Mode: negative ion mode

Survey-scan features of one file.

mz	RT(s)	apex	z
593.324	277	1.9e1	-
144.893	280	2.2e1	-
531.285	282	1.2e1	-
592.148	283	1.3e1	-
433.221	284	8.1e0	-
270.868	285	1.1e1	-
143.899	286	1.7e1	-
611.138	286	1.4e1	-
137.009	286	9.0e0	-
188.882	288	6.8e0	-
144.896	289	2.0e1	-
148.903	289	1.2e1	-
145.901	290	1.3e1	-
502.147	291	1.7e1	-
178.848	292	2.2e1	-
142.898	295	1.3e1	-
180.843	297	1.2e1	-
246.935	297	1.1e1	-
137.009	298	1.3e1	-
619.318	302	2.1e1	-
491.193	303	1.2e1	-
207.029	304	1.5e1	-
100.936	304	6.1e0	-
551.029	305	1.6e1	-
115.922	305	1.4e1	-
140.901	305	1.3e1	-
250.941	306	1.7e1	-
244.863	307	7.1e0	-
302.788	308	1.3e1	-
304.792	309	2.0e1	-
761.261	309	1.8e1	-
243.861	311	9.1e0	-
593.319	312	1.9e1	-
223.064	313	1.2e1	-
781.282	315	1.7e1	-
142.894	315	1.7e1	-
246.941	315	1.4e1	-
190.891	315	1.0e1	-
154.946	315	6.1e0	-
455.219	316	9.1e0	-
436.048	317	7.1e0	-
797.306	318	2.0e1	-
250.939	318	1.6e1	-
143.898	318	1.4e1	-
401.800	322	9.0e0	-
535.313	324	1.6e1	-
145.900	324	1.2e1	-
579.320	325	1.4e1	-
559.308	326	1.4e1	-
184.893	326	7.1e0	-
248.940	328	1.9e1	-
178.843	329	2.1e1	-
549.291	329	1.5e1	-
220.823	329	7.1e0	-
655.186	330	9.1e0	-
270.870	331	8.6e0	-
202.891	331	6.1e0	-
115.922	332	9.1e0	-
140.898	333	1.7e1	-
174.867	333	8.1e0	-
633.322	333	7.5e0	-
302.783	334	1.6e1	-
603.312	334	1.3e1	-
567.202	334	9.6e0	-
531.291	334	8.1e0	-
248.943	335	1.6e1	-
246.939	336	2.0e1	-
142.895	336	1.6e1	-
148.904	336	1.2e1	-
270.865	336	1.2e1	-
137.011	336	1.1e1	-
609.154	337	2.0e1	-
202.897	339	7.2e0	-
180.857	340	1.3e1	-
891.323	340	1.1e1	-
163.893	341	9.1e0	-
587.254	343	2.5e1	-
143.901	343	1.8e1	-
117.926	343	1.2e1	-
937.340	343	8.5e0	-
787.282	344	2.0e1	-
302.791	344	1.2e1	-
635.246	344	8.1e0	-
240.861	346	1.5e1	-
140.900	347	1.2e1	-
154.947	347	5.1e0	-
246.937	348	1.6e1	-
691.236	349	1.4e1	-
200.896	349	1.1e1	-
743.223	349	5.4e0	-
577.317	351	2.1e1	-
633.297	352	1.3e1	-
144.900	354	1.9e1	-
246.861	354	9.1e0	-
101.968	354	6.7e0	-
178.852	355	1.6e1	-
220.834	355	9.1e0	-
620.330	356	8.1e0	-
102.953	358	1.2e1	-
103.919	359	6.1e0	-
250.941	360	2.0e1	-
115.922	361	1.8e1	-
617.324	361	1.0e1	-
137.008	362	1.0e1	-
143.899	364	1.8e1	-
142.893	364	1.7e1	-
190.891	364	1.3e1	-
300.789	364	8.1e0	-
100.932	364	7.1e0	-
188.889	364	6.7e0	-
674.186	366	1.1e1	-
571.279	367	5.1e0	-
597.209	369	1.5e1	-
187.894	369	7.1e0	-
166.891	369	6.1e0	-
563.347	371	7.1e0	-
144.893	372	2.0e1	-
248.943	373	1.9e1	-
242.855	373	6.1e0	-
140.900	374	1.9e1	-
190.886	374	1.2e1	-
270.868	374	7.1e0	-
369.233	375	6.1e0	-
306.780	376	1.2e1	-
187.887	376	8.1e0	-
220.833	376	7.1e0	-
146.934	376	7.1e0	-
163.888	376	6.1e0	-
573.294	376	5.1e0	-
302.787	378	1.5e1	-
642.100	378	7.4e0	-
793.141	378	5.1e0	-
176.847	379	1.3e1	-
671.078	379	6.2e0	-
143.901	380	1.5e1	-
417.216	381	2.3e1	-
135.119	382	1.9e1	-
133.015	382	1.5e1	-
142.901	383	1.2e1	-
629.276	384	1.9e1	-
270.863	384	1.1e1	-
561.342	385	2.0e1	-
644.148	386	1.9e1	-
557.139	386	1.6e1	-
184.889	386	8.1e0	-
248.939	387	1.7e1	-
745.037	387	1.6e1	-
671.093	388	2.0e1	-
250.944	388	1.5e1	-
473.127	388	1.3e1	-
415.207	388	1.0e1	-
247.936	388	8.1e0	-
625.125	388	7.1e0	-
403.146	390	1.4e1	-
304.788	391	1.6e1	-
137.009	391	1.0e1	-
306.790	392	9.1e0	-
471.192	393	2.0e1	-
148.900	393	1.8e1	-
303.790	393	1.0e1	-
202.888	393	5.1e0	-
225.118	394	1.9e1	-
178.844	394	1.8e1	-
308.771	394	1.2e1	-
188.888	394	9.1e0	-
429.805	394	4.1e0	-
619.317	395	7.1e0	-
115.923	396	1.5e1	-
248.935	396	1.2e1	-
174.864	396	7.3e0	-
731.223	396	3.0e0	-
351.037	397	1.0e1	-
415.199	398	9.6e0	-
244.864	398	5.5e0	-
305.785	399	1.1e1	-
166.894	399	5.0e0	-
609.137	400	1.1e1	-
100.933	400	8.1e0	-
316.876	400	5.1e0	-
144.897	401	2.1e1	-
307.792	402	7.5e0	-
248.943	403	1.7e1	-
603.335	404	1.2e1	-
496.732	404	1.0e1	-
118.931	404	6.1e0	-
174.859	405	8.1e0	-
112.987	405	5.1e0	-
564.288	405	4.1e0	-
179.866	405	4.1e0	-
494.749	406	4.1e0	-
142.890	407	1.1e1	-
611.173	407	5.3e0	-
104.934	407	3.0e0	-
190.888	408	8.1e0	-
390.805	408	5.1e0	-
302.783	409	1.4e1	-
401.813	409	9.1e0	-
429.799	409	7.1e0	-
136.892	409	5.1e0	-
102.943	410	1.1e1	-
